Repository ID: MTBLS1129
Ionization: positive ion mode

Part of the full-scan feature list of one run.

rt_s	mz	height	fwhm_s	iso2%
22	511.102	3.0e4	2	-
22	84.044	2.0e4	2	-
22	118.086	9.4e4	2	-
22	381.082	5.9e4	2	-
22	344.087	3.1e4	2	-
22	365.108	2.9e4	2	-
22	126.022	2.4e4	2	-
22	132.079	4.9e5	2	-
22	98.985	1.1e5	2	-
22	203.153	1.0e5	2	-
22	543.139	5.5e4	2	8
22	129.066	4.2e4	2	-
23	427.099	2.6e5	2	8
23	465.056	1.8e5	2	12
23	146.120	9.9e4	1	-
23	264.121	7.5e4	2	-
23	287.246	4.6e4	2	-
23	449.081	4.2e4	2	-
23	332.097	2.4e4	2	-
23	298.055	2.2e4	2	-
23	116.071	9.3e4	2	-
23	134.119	6.7e4	2	-
23	247.096	3.8e4	2	-
23	362.017	2.0e4	2	-
24	348.072	1.1e5	2	-
24	160.136	1.0e5	1	-
24	136.062	6.6e4	2	-
24	228.081	2.0e4	1	-
24	204.126	2.0e6	2	1
24	204.383	3.8e4	2	-
25	136.932	2.0e4	8	-
25	177.959	7.8e4	9	-
26	203.054	2.1e4	4	-
28	195.970	2.2e4	9	-
31	84.961	7.6e5	1	-
31	298.046	8.2e4	1	-
31	97.992	6.2e4	1	-
31	316.057	3.1e4	2	-
31	88.953	2.0e4	2	-
32	136.062	3.2e4	3	-
